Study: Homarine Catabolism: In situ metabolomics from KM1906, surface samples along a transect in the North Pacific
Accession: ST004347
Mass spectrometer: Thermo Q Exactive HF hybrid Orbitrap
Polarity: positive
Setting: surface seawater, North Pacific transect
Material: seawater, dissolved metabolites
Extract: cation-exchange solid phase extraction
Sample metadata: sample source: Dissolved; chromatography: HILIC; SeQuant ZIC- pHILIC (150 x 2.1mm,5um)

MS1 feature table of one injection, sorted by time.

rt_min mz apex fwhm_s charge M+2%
5.82 96.056 7.2e4 7 - -
5.82 369.135 6.7e4 40 - -
5.82 120.056 6.0e4 10 - -
5.82 69.045 4.9e4 22 - -
5.82 85.051 4.9e4 12 - -
5.82 178.986 4.7e4 137 - -
5.82 111.067 4.5e4 7 - -
5.82 216.095 4.2e4 112 - -
5.82 97.051 3.8e4 13 - -
5.82 193.134 3.0e4 68 - -
5.82 117.066 2.8e4 14 - -
5.82 340.348 2.5e4 28 - -
5.82 243.207 2.3e4 18 - -
5.82 271.166 2.2e4 12 - -
5.82 192.123 2.1e4 10 - -
5.84 111.056 6.3e4 36 - -
5.84 289.248 2.8e4 54 - -
5.84 105.045 2.8e4 6 - -
5.84 382.130 2.2e4 10 - -
5.84 179.064 2.1e4 33 - -
5.84 105.070 2.0e4 8 - -
5.84 155.118 2.0e4 39 - -
5.84 181.014 1.7e4 6 - -
5.84 136.062 1.5e4 11 - -
5.85 120.081 3.4e4 16 - -
5.85 70.041 3.1e4 5 - -
5.85 84.081 2.5e4 18 - -
5.85 493.327 2.5e4 10 - -
5.85 82.066 1.7e4 5 - -
5.85 211.097 1.6e4 18 - -
5.87 82.053 4.2e4 92 - -
5.87 144.081 4.1e4 39 - -
5.87 312.229 2.8e4 23 - -
5.87 84.058 2.7e4 51 - -
5.87 134.096 2.3e4 7 - -
5.87 121.051 2.0e4 6 - -
5.87 239.128 2.0e4 18 - -
5.87 128.071 1.6e4 21 - -
5.89 91.051 3.6e4 18 - -
5.89 227.293 3.1e4 16 - -
5.89 318.028 2.7e4 13 - -
5.89 191.164 2.3e4 57 - -
5.89 68.050 1.7e4 20 - -
5.89 185.117 1.6e4 9 - -
5.90 358.201 6.5e4 86 - -
5.90 106.065 2.6e4 15 - -
5.90 121.072 2.4e4 17 - -
5.90 108.045 2.2e4 23 - -
5.90 128.143 1.9e4 7 - -
5.92 384.358 3.5e4 79 - -
5.92 438.379 1.9e4 7 - -
5.92 268.154 1.8e4 44 - -
5.92 226.211 1.8e4 6 - -
5.92 150.128 1.5e4 36 - -
5.92 230.065 1.5e4 7 - -
5.93 102.067 4.3e4 27 - -
5.93 318.300 2.1e4 26 - -
5.93 160.023 2.0e4 20 - -
5.93 262.238 1.9e4 41 - -
5.93 71.050 1.9e4 16 - -
5.93 227.201 1.8e4 31 - -
5.93 121.029 1.6e4 7 - -
5.95 98.061 2.6e4 21 - -
5.95 158.097 2.0e4 8 - -
5.95 306.181 1.8e4 12 - -
5.95 209.154 1.7e4 9 - -
5.95 115.076 1.7e4 30 - -
5.95 104.107 1.6e4 39 - -
5.95 104.037 1.6e4 5 - -
5.96 332.186 3.2e4 63 - -
5.96 117.102 2.2e4 37 - -
5.96 274.122 2.2e4 13 - -
5.96 199.049 1.7e4 57 - -
5.96 100.040 1.6e4 4 - -
5.98 195.027 6.1e4 39 - -
5.98 174.113 2.1e4 69 - -
5.98 151.087 1.6e4 9 - -
5.98 356.881 1.6e4 10 - -
5.99 163.050 3.3e4 22 - -
5.99 181.122 2.8e4 25 - -
5.99 302.305 1.8e4 19 - -
5.99 381.384 1.7e4 14 - -
5.99 127.112 1.5e4 43 - -
6.01 143.107 1.8e4 28 - -
6.01 128.144 1.8e4 8 - -
6.01 130.065 1.7e4 45 - -
6.03 170.154 1.9e4 50 - -
6.03 164.971 1.8e4 6 - -
6.03 189.148 1.5e4 47 - -
6.04 89.060 2.3e4 23 - -
6.04 164.107 1.8e4 25 - -
6.04 230.175 1.6e4 7 - -
6.06 93.045 3.1e4 49 - -
6.06 75.094 2.6e4 42 - -
6.06 399.891 2.0e4 8 - -
6.07 140.959 4.0e4 29 - -
6.07 180.102 1.9e4 77 - -
6.07 278.212 1.9e4 27 - -
6.07 73.065 1.8e4 66 - -
6.07 182.118 1.5e4 11 - -
